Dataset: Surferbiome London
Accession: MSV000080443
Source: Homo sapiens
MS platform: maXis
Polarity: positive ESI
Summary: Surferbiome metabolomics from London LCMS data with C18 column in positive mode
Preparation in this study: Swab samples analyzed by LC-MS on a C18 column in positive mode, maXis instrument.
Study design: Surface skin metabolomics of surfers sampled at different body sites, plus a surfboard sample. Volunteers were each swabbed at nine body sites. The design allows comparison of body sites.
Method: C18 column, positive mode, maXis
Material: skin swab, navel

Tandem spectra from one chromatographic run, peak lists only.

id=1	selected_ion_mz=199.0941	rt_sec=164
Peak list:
199.0937 | 999
137.0980 | 262
122.1092 | 258
158.0024 | 248
165.0891 | 238
95.0480 | 227
153.0421 | 227
128.9504 | 224
163.0723 | 217
167.0666 | 217
188.0518 | 217
103.0489 | 214
123.0831 | 207
140.0482 | 207
141.0571 | 200
189.1000 | 200
143.0020 | 196
158.9659 | 193
128.9730 | 190
107.0852 | 186
91.0540 | 183
169.0870 | 183
117.0511 | 179
111.0376 | 176
147.0770 | 172
181.0905 | 172
163.1078 | 169
97.0644 | 165
93.0681 | 162
183.1057 | 162
165.0532 | 148
181.1221 | 148
139.0082 | 145
159.9674 | 145
85.0283 | 131
155.1024 | 131
//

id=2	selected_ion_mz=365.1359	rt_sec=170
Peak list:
365.1363 | 999
167.0698 | 212
127.0734 | 135
363.1834 | 121
139.0501 | 116
182.0381 | 113
349.1706 | 112
235.1060 | 100
97.0663 | 95
124.0764 | 95
293.2113 | 91
302.2135 | 91
184.0983 | 90
145.0488 | 88
347.1009 | 87
99.0782 | 86
197.0795 | 85
201.0818 | 85
93.0700 | 83
213.0950 | 83
213.1734 | 82
278.0238 | 82
322.1711 | 82
113.0935 | 81
147.1223 | 81
327.2165 | 81
125.0592 | 80
127.1128 | 78
288.1337 | 78
183.0963 | 77
233.1199 | 77
281.1714 | 77
97.1094 | 76
182.0837 | 76
214.1555 | 76
225.0808 | 76
//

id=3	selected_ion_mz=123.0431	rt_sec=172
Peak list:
123.0441 | 999
101.9741 | 232
105.0665 | 193
79.0520 | 181
79.0162 | 179
95.0848 | 170
105.0328 | 145
//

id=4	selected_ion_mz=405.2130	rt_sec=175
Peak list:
405.2125 | 999
280.1640 | 349
262.1513 | 100
388.1993 | 96
235.1192 | 94
253.1501 | 68
234.0771 | 67
185.0923 | 66
211.0717 | 61
319.1102 | 59
179.0723 | 56
107.0832 | 55
175.1082 | 55
267.0021 | 55
236.1650 | 54
263.1669 | 53
163.0774 | 52
318.1770 | 52
153.0889 | 51
218.0940 | 51
258.2115 | 51
192.0804 | 49
194.1178 | 49
204.1747 | 49
249.1287 | 49
285.1857 | 49
387.1873 | 49
154.0299 | 48
197.1160 | 48
241.0811 | 48
261.1296 | 48
183.0884 | 47
209.1014 | 47
333.2507 | 47
211.0486 | 47
281.0992 | 47
//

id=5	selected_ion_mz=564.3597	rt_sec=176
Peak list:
564.3610 | 999
547.3312 | 593
177.1110 | 259
337.1054 | 239
133.0854 | 233
251.1251 | 175
295.1659 | 159
267.1566 | 157
548.3328 | 113
321.1670 | 97
167.0693 | 94
239.1498 | 84
307.1489 | 82
319.0985 | 80
365.1388 | 77
321.1303 | 75
547.3895 | 74
211.1468 | 73
503.3075 | 67
562.1494 | 63
113.0583 | 62
253.1356 | 62
89.0577 | 62
220.1311 | 60
265.1519 | 60
301.0967 | 60
359.1286 | 60
323.1489 | 58
459.2525 | 58
407.1781 | 57
163.1231 | 56
447.0365 | 56
207.1314 | 55
245.1394 | 55
373.1750 | 55
307.1860 | 54
//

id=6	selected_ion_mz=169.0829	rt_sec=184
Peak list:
169.0849 | 999
126.0282 | 300
134.0449 | 297
151.0787 | 275
151.0982 | 250
93.0738 | 235
109.0275 | 232
123.0782 | 232
159.0712 | 228
102.0665 | 224
113.0576 | 214
112.0748 | 195
75.8918 | 192
123.1217 | 192
99.0427 | 166
141.0524 | 166
81.0686 | 163
125.0971 | 163
153.0889 | 163
106.0366 | 145
111.0942 | 72
79.0127 | 43
165.1962 | 22
//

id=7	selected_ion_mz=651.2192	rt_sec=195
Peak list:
337.1051 | 999
338.1096 | 240
335.1812 | 171
339.1722 | 54
336.1852 | 52
337.1581 | 52
//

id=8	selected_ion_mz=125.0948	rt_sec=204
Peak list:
125.0969 | 999
97.0664 | 437
97.1017 | 410
84.0432 | 382
108.0418 | 266
83.0584 | 234
89.9930 | 211
107.0790 | 203
//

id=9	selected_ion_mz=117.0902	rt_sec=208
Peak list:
117.0905 | 999
89.0713 | 136
99.0823 | 116
89.0566 | 114
83.0457 | 106
113.9747 | 95
87.0397 | 72
//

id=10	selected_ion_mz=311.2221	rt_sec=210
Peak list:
311.2239 | 999
125.0952 | 790
133.0971 | 770
293.2072 | 734
131.0840 | 719
309.1485 | 601
143.1042 | 586
179.1078 | 530
147.1160 | 510
127.1087 | 504
135.0802 | 504
275.2060 | 474
149.0599 | 438
159.1137 | 392
209.1582 | 387
109.0981 | 377
155.1043 | 372
211.1750 | 372
97.0642 | 367
161.1663 | 362
123.0467 | 357
167.1396 | 357
205.1243 | 341
184.1064 | 331
97.0272 | 326
149.0938 | 326
153.0899 | 326
153.1256 | 326
165.1285 | 326
226.1078 | 326
111.1172 | 316
114.9146 | 311
173.0907 | 306
215.1485 | 306
277.1791 | 306
93.0680 | 301
//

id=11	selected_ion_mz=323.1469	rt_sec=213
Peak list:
323.1480 | 999
189.1302 | 303
207.1395 | 222
305.1738 | 213
306.2050 | 205
271.1661 | 201
139.0768 | 196
147.0766 | 175
281.0884 | 172
191.1449 | 170
94.0680 | 163
147.1079 | 163
178.0800 | 158
205.0534 | 158
259.1772 | 158
121.1009 | 155
150.0616 | 155
246.1445 | 155
135.0780 | 153
152.0847 | 153
191.1174 | 153
223.1300 | 153
293.1665 | 153
181.0500 | 151
305.1115 | 151
154.1484 | 148
157.0968 | 148
199.0576 | 148
321.1743 | 148
163.1105 | 143
171.0963 | 143
190.1184 | 143
263.0907 | 143
109.1023 | 141
137.0001 | 141
171.1171 | 141
//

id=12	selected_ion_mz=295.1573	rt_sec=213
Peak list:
295.1574 | 999
276.1941 | 619
279.1427 | 516
277.2130 | 457
237.1425 | 410
249.2072 | 399
261.1458 | 388
107.0846 | 362
153.0914 | 311
86.1023 | 289
165.0865 | 285
167.1073 | 285
127.0905 | 274
151.1154 | 271
161.0984 | 267
105.0706 | 260
277.1882 | 260
245.0946 | 256
267.0606 | 256
186.2354 | 252
276.1446 | 252
237.0916 | 249
289.1674 | 249
109.0650 | 241
252.1625 | 241
128.0739 | 238
139.0505 | 238
175.0793 | 234
209.1134 | 230
149.1280 | 227
166.0815 | 227
212.1793 | 220
239.2359 | 220
285.1556 | 220
275.2073 | 216
113.0549 | 212
//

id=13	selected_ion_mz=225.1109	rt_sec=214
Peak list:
225.1091 | 999
151.1057 | 128
209.1552 | 100
189.0892 | 94
99.0447 | 92
207.1025 | 89
161.0959 | 87
127.0714 | 82
179.1103 | 79
95.0461 | 75
97.0253 | 69
180.1124 | 69
148.1199 | 67
202.0981 | 67
105.0360 | 62
111.0772 | 62
181.1035 | 61
147.1176 | 59
139.0552 | 57
178.0826 | 57
223.1022 | 57
97.0645 | 56
109.0214 | 56
120.0837 | 56
151.1448 | 56
123.0733 | 54
191.0679 | 54
204.8229 | 54
110.0637 | 53
173.1357 | 53
109.0650 | 52
147.0477 | 51
209.1156 | 51
200.9863 | 50
83.0820 | 48
123.0380 | 48
//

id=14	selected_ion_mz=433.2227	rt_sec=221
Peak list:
307.1708 | 999
107.0480 | 273
349.1821 | 259
361.1812 | 247
379.1913 | 165
131.0487 | 156
308.1730 | 145
187.1122 | 134
173.0594 | 109
203.0690 | 89
173.0957 | 81
133.0636 | 79
147.0800 | 77
213.1258 | 69
362.1840 | 67
433.2269 | 56
149.0588 | 54
245.1367 | 53
115.0372 | 52
380.1943 | 51
401.2211 | 51
243.1022 | 50
415.2143 | 50
397.2647 | 46
187.0752 | 44
265.1050 | 44
418.2321 | 43
133.0508 | 42
189.1262 | 42
157.0679 | 41
233.0791 | 41
//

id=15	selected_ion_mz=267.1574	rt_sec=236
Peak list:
267.1581 | 999
137.0558 | 643
251.1270 | 595
169.0870 | 575
230.2637 | 547
177.1314 | 540
105.0685 | 534
257.1201 | 506
265.1408 | 493
93.0681 | 486
121.0964 | 486
160.1183 | 459
96.0760 | 452
203.1335 | 452
205.1586 | 452
249.1538 | 438
251.1752 | 431
125.0971 | 417
139.1090 | 410
177.0732 | 410
195.1032 | 410
250.1461 | 410
119.0858 | 397
151.1104 | 397
207.1068 | 397
212.0951 | 390
109.0649 | 383
149.0913 | 383
183.0964 | 383
209.1439 | 383
138.0349 | 376
150.0615 | 376
204.0639 | 376
231.1378 | 376
252.1749 | 376
130.0611 | 370
//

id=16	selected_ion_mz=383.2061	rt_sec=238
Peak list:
383.2053 | 999
367.2138 | 609
349.2055 | 598
381.1877 | 571
381.2277 | 552
99.0417 | 520
209.1181 | 505
267.1622 | 474
351.2180 | 405
366.2305 | 397
207.1050 | 378
227.1223 | 378
205.1216 | 340
169.0844 | 309
108.0886 | 305
213.0926 | 305
313.1794 | 305
171.1196 | 301
165.0949 | 297
168.9552 | 293
217.1652 | 293
365.2219 | 293
155.1049 | 285
121.0997 | 281
125.0948 | 278
269.1370 | 270
145.1015 | 266
183.1050 | 266
147.0779 | 259
157.0867 | 259
257.1552 | 259
168.1655 | 255
187.1198 | 255
225.1482 | 255
323.0959 | 255
193.0844 | 251
//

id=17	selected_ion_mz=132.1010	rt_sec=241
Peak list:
132.1009 | 999
86.0951 | 989
103.0550 | 213
113.9679 | 186
103.0953 | 149
//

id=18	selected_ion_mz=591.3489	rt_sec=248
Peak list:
278.1912 | 999
279.1936 | 314
233.1314 | 126
218.1081 | 75
205.1036 | 69
591.3536 | 60
280.1938 | 50
589.3076 | 49
234.1386 | 47
153.0913 | 44
167.1051 | 43
589.2454 | 43
519.3264 | 41
351.1707 | 40
//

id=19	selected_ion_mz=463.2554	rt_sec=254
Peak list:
445.2430 | 999
155.1024 | 884
301.1639 | 678
217.1422 | 666
276.0915 | 527
193.1248 | 476
227.1306 | 472
189.1145 | 468
229.1406 | 444
254.1484 | 396
427.2330 | 392
447.2694 | 392
175.1133 | 377
245.1377 | 361
226.1078 | 357
204.1093 | 353
121.0986 | 305
187.1206 | 305
153.0888 | 293
135.1163 | 290
143.1069 | 290
443.2616 | 290
461.2623 | 290
183.1152 | 281
375.2165 | 281
93.0680 | 278
167.0665 | 278
263.1199 | 278
344.3104 | 278
241.1457 | 274
446.2408 | 274
288.1438 | 270
289.1502 | 270
429.2310 | 270
307.1964 | 266
399.2586 | 266
//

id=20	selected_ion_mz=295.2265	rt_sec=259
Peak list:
295.2232 | 999
121.1012 | 668
277.2196 | 600
99.0789 | 585
161.0983 | 564
109.0981 | 492
277.1753 | 481
113.0957 | 476
171.1092 | 471
175.1116 | 466
141.1303 | 445
121.0636 | 393
209.1181 | 393
176.0774 | 378
293.1710 | 378
155.1083 | 373
167.1231 | 373
147.1199 | 362
179.1052 | 357
93.0719 | 352
149.0976 | 347
151.1138 | 342
159.0806 | 342
161.1321 | 342
95.0844 | 331
107.0831 | 331
195.1727 | 331
209.1526 | 326
232.0468 | 326
112.0853 | 321
293.2105 | 316
178.1355 | 305
195.1060 | 305
108.0872 | 300
250.2593 | 300
138.0957 | 295
//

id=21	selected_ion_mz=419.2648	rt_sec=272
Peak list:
401.2500 | 999
227.1260 | 894
383.2451 | 563
385.2200 | 547
259.1550 | 469
125.0949 | 366
399.2401 | 363
195.1407 | 355
231.1223 | 350
211.1050 | 329
203.1303 | 326
387.2422 | 307
243.1573 | 285
365.2363 | 264
119.0836 | 245
402.2620 | 242
155.1074 | 237
228.1317 | 232
241.1460 | 218
389.1632 | 210
214.0945 | 207
369.2377 | 202
402.2996 | 202
161.1311 | 199
245.1375 | 199
201.1214 | 197
225.1525 | 197
242.1544 | 194
384.2068 | 189
417.2251 | 189
400.7576 | 186
86.0948 | 183
157.0818 | 183
181.0932 | 183
179.1114 | 175
265.1182 | 175
//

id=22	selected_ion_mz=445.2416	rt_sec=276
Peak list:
245.1365 | 999
429.2450 | 795
227.1287 | 664
259.1575 | 588
411.2378 | 438
241.1429 | 423
125.0948 | 406
133.0621 | 381
239.1256 | 379
203.1247 | 377
149.0580 | 371
163.1079 | 371
427.2354 | 359
253.1434 | 350
430.2480 | 350
428.1991 | 308
271.1552 | 295
133.1053 | 283
409.2196 | 273
428.2326 | 266
412.2600 | 263
351.1382 | 261
121.0994 | 249
257.1408 | 246
409.2656 | 244
163.0762 | 241
410.2258 | 239
123.0887 | 226
88.1227 | 204
255.1542 | 202
256.1701 | 197
408.2579 | 197
127.0949 | 194
260.1527 | 192
213.1084 | 187
91.0598 | 185
//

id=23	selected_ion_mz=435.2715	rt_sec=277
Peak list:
435.2724 | 999
433.2613 | 189
415.2282 | 100
189.1105 | 85
229.1412 | 78
318.1698 | 70
227.1284 | 67
213.1138 | 66
245.1363 | 65
125.0704 | 60
184.1389 | 59
246.1389 | 57
153.0922 | 55
319.1918 | 53
400.2431 | 53
277.1794 | 52
324.2583 | 52
417.2391 | 49
295.1936 | 48
418.2483 | 48
419.2273 | 47
322.1926 | 46
375.2221 | 46
427.2422 | 45
141.0925 | 44
237.0853 | 44
194.1549 | 43
383.2256 | 43
420.2737 | 43
203.1038 | 42
228.1401 | 42
232.1316 | 42
261.1713 | 42
349.4196 | 42
419.7156 | 42
126.0594 | 42
//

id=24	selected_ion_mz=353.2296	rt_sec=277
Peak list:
353.2300 | 999
351.2111 | 356
302.2068 | 284
197.1382 | 281
165.0532 | 268
237.1068 | 257
222.1826 | 240
91.0521 | 230
95.0480 | 230
335.1744 | 220
337.2411 | 220
127.0680 | 213
249.1505 | 213
253.1084 | 213
180.1443 | 207
235.1335 | 207
109.0961 | 203
135.0779 | 203
163.1053 | 203
258.1667 | 203
333.1874 | 203
105.0706 | 200
113.0915 | 200
175.1096 | 200
223.0961 | 200
285.0648 | 200
129.0656 | 196
131.0856 | 196
179.1026 | 196
237.1649 | 196
167.0383 | 190
193.1231 | 190
242.1563 | 190
275.1972 | 190
291.0939 | 190
351.2464 | 186
//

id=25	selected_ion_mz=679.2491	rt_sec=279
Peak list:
365.1361 | 999
337.1052 | 969
366.1405 | 377
677.3991 | 210
677.3601 | 183
105.0694 | 146
367.2119 | 142
676.3776 | 139
338.1101 | 133
179.1052 | 120
368.1537 | 107
89.0657 | 104
385.1997 | 104
113.0640 | 103
224.1514 | 95
268.7751 | 95
391.2147 | 95
669.3407 | 94
336.9840 | 93
225.1259 | 92
489.7315 | 92
175.0712 | 89
677.4316 | 89
178.0904 | 87
369.1707 | 87
307.1510 | 85
460.3307 | 85
122.0938 | 84
293.1391 | 84
309.1924 | 84
369.2047 | 84
97.0625 | 83
243.0665 | 83
83.0475 | 82
353.2289 | 82
103.0509 | 80
//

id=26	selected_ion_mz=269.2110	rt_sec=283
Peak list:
251.1999 | 999
97.0978 | 698
99.0803 | 685
252.2025 | 591
235.1721 | 540
269.2122 | 509
215.1809 | 496
151.1130 | 459
98.0718 | 452
229.2214 | 446
204.1578 | 434
240.1069 | 434
175.1635 | 427
107.0503 | 415
206.1851 | 415
95.0849 | 408
180.1444 | 408
99.0981 | 402
197.0128 | 402
109.0961 | 396
229.1101 | 396
233.1546 | 390
153.0914 | 383
177.1448 | 377
233.1895 | 371
189.1658 | 364
211.1238 | 364
223.2076 | 364
187.1100 | 346
252.1531 | 339
133.1076 | 327
187.1535 | 327
253.1605 | 327
267.1484 | 320
93.0682 | 314
99.0427 | 314
//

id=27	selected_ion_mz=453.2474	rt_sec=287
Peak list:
453.2451 | 999
451.2684 | 759
111.0795 | 316
217.1447 | 305
271.2019 | 256
442.3080 | 248
155.1060 | 227
216.1519 | 219
327.1892 | 219
176.1477 | 214
107.0831 | 198
342.2186 | 198
209.1756 | 193
433.2625 | 193
99.0506 | 190
318.8792 | 190
331.1925 | 188
121.0992 | 185
418.1084 | 180
443.7598 | 180
199.1304 | 177
202.1488 | 175
213.0893 | 175
288.1810 | 175
317.2485 | 175
351.1992 | 175
437.2515 | 175
417.1578 | 172
259.1737 | 170
97.0644 | 167
131.1129 | 167
377.7313 | 167
181.1247 | 164
291.1582 | 164
301.1332 | 164
361.6945 | 162
//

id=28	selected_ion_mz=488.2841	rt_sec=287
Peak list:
227.1291 | 999
453.3339 | 681
454.2535 | 471
453.2477 | 360
471.2734 | 350
469.2669 | 335
486.3633 | 335
471.3423 | 325
486.3226 | 325
306.6669 | 293
455.2628 | 293
293.1683 | 285
347.2658 | 285
473.2815 | 285
123.0758 | 278
454.3388 | 275
435.3291 | 271
485.8198 | 260
97.0624 | 257
237.1955 | 257
275.2137 | 257
139.0703 | 253
213.2141 | 253
283.1599 | 253
311.1809 | 253
371.1461 | 253
223.1198 | 250
358.1910 | 250
81.0667 | 246
228.1300 | 246
353.2485 | 246
189.1072 | 243
312.2654 | 243
361.1617 | 243
94.1123 | 235
99.0407 | 235
//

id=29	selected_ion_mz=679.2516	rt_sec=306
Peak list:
365.1370 | 999
337.1043 | 580
366.1400 | 254
338.1082 | 152
677.3921 | 121
119.0836 | 80
365.1917 | 76
243.1626 | 72
415.2415 | 69
677.4568 | 69
513.2110 | 67
183.1179 | 64
335.1783 | 63
676.2981 | 62
676.3859 | 62
153.0924 | 61
461.2779 | 61
658.3945 | 61
431.2410 | 60
457.2491 | 58
642.3547 | 58
181.1247 | 55
337.1960 | 55
487.2624 | 54
641.3988 | 54
677.3077 | 53
379.3517 | 53
659.3660 | 53
149.0599 | 52
198.0491 | 52
600.8168 | 51
245.1162 | 50
321.2113 | 50
254.2119 | 50
277.1462 | 50
309.1924 | 50
//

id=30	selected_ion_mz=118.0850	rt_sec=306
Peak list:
118.0858 | 999
86.7064 | 200
79.4125 | 185
91.0521 | 179
88.1488 | 155
113.9598 | 146
//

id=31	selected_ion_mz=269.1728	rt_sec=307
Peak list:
269.1730 | 999
251.1974 | 105
107.0852 | 85
259.1483 | 81
201.0792 | 80
205.2014 | 80
155.1096 | 78
133.0090 | 75
206.1935 | 72
185.0491 | 67
201.0397 | 67
235.2037 | 66
109.1023 | 60
253.1862 | 60
167.0667 | 59
169.1181 | 59
207.2094 | 58
85.0247 | 56
135.1196 | 56
173.0990 | 56
253.1166 | 55
134.1048 | 54
95.0810 | 53
239.7465 | 53
79.0569 | 52
191.1805 | 51
207.0937 | 51
83.0457 | 50
205.1587 | 50
251.2478 | 47
223.1170 | 46
233.1565 | 46
237.1864 | 46
206.1507 | 44
147.0814 | 43
165.0686 | 41
//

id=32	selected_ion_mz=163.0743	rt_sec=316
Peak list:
105.0321 | 999
163.0755 | 870
142.0314 | 381
148.0859 | 346
107.0461 | 277
125.9813 | 198
143.9998 | 163
104.9646 | 143
114.9508 | 129
//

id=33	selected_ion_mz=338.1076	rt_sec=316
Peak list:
338.1097 | 999
107.0852 | 255
221.0817 | 217
323.1888 | 184
141.0524 | 167
262.1353 | 167
135.0756 | 149
217.1564 | 147
139.1137 | 129
207.0964 | 129
275.2005 | 127
128.8917 | 123
152.1287 | 123
165.0908 | 123
273.2255 | 121
320.2545 | 121
179.1048 | 119
281.6884 | 119
133.1006 | 118
199.9250 | 118
321.2442 | 118
130.0816 | 116
227.0774 | 116
261.2098 | 116
273.1368 | 116
320.2082 | 116
302.1652 | 114
307.1475 | 114
195.0977 | 112
237.1832 | 110
279.1951 | 110
281.2315 | 110
239.0605 | 108
336.1744 | 108
336.2218 | 108
259.1706 | 106
//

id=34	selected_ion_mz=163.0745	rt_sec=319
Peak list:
163.0774 | 999
105.0318 | 885
84.9606 | 303
146.0562 | 268
145.0034 | 154
//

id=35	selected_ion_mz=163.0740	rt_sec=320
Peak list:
163.0738 | 999
105.0345 | 320
125.8408 | 196
133.0639 | 161
126.0973 | 148
//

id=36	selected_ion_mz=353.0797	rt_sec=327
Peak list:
353.0784 | 999
125.0951 | 231
238.0846 | 170
205.1192 | 166
99.0409 | 149
119.0817 | 149
173.1504 | 149
152.1192 | 147
297.2551 | 147
163.1107 | 140
167.0155 | 131
177.1275 | 131
275.2109 | 131
279.2289 | 131
251.1600 | 128
333.1605 | 128
335.2843 | 128
351.2350 | 128
175.1479 | 126
319.2330 | 126
173.1254 | 124
305.2386 | 121
307.1133 | 121
103.0733 | 119
335.1808 | 119
337.2000 | 119
337.2439 | 119
121.0661 | 117
149.0627 | 117
236.1287 | 114
205.1533 | 110
133.0826 | 107
226.2160 | 107
179.0790 | 105
317.2116 | 105
210.1719 | 103
//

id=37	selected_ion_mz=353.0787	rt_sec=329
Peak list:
353.0788 | 999
177.1288 | 298
288.2469 | 238
153.0913 | 229
171.1004 | 203
173.1565 | 189
99.0447 | 180
251.2068 | 177
208.1419 | 175
273.1861 | 172
295.1438 | 172
139.0692 | 166
189.0919 | 160
189.1766 | 160
191.1420 | 157
196.0986 | 155
238.1425 | 155
334.2311 | 155
252.1024 | 152
335.2490 | 149
163.1104 | 146
261.2195 | 143
105.0319 | 140
291.2262 | 140
175.1344 | 137
319.2451 | 137
113.0957 | 129
351.2100 | 129
219.1353 | 126
252.0077 | 126
293.2072 | 126
307.2591 | 126
317.1637 | 123
207.1365 | 120
223.1080 | 117
301.2089 | 117
//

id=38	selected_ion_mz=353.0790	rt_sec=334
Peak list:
353.0800 | 999
351.2108 | 623
92.8591 | 397
129.0746 | 360
167.1051 | 360
191.0293 | 355
123.0776 | 350
207.1336 | 345
139.0762 | 330
295.1983 | 330
338.2514 | 319
263.8928 | 314
279.2283 | 314
333.1452 | 309
107.0461 | 293
195.1004 | 293
273.1367 | 288
133.0960 | 283
167.1385 | 283
189.1164 | 278
337.1007 | 278
210.1138 | 268
314.1897 | 268
105.0644 | 263
193.0015 | 263
272.1193 | 263
317.2485 | 263
293.2140 | 258
337.2028 | 258
179.0972 | 252
155.1024 | 247
333.1960 | 247
341.1126 | 247
209.1521 | 242
337.2394 | 242
228.1660 | 237
//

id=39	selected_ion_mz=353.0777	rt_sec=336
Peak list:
351.2164 | 999
261.2186 | 712
353.0797 | 712
337.2340 | 705
351.1640 | 534
151.1005 | 513
267.0605 | 486
191.1448 | 479
165.1273 | 472
223.1674 | 459
343.7024 | 452
261.1939 | 438
351.2555 | 424
299.0532 | 417
105.0686 | 410
179.1452 | 410
232.1408 | 410
166.1302 | 404
277.2556 | 404
189.1274 | 397
205.1189 | 397
243.2092 | 397
125.1327 | 390
149.1328 | 383
109.1002 | 376
139.0739 | 376
143.1067 | 370
110.1054 | 363
163.1511 | 356
242.1161 | 356
317.2007 | 356
276.1842 | 349
287.1832 | 349
233.1535 | 342
289.1809 | 342
320.2546 | 342
//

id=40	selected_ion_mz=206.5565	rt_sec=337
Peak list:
105.0314 | 999
179.0015 | 807
195.0450 | 741
197.0133 | 649
160.9843 | 583
165.1120 | 491
164.1530 | 483
148.0834 | 441
184.9815 | 416
147.1176 | 391
162.0004 | 391
179.0229 | 175
185.0518 | 166
172.1014 | 133
199.2455 | 75
//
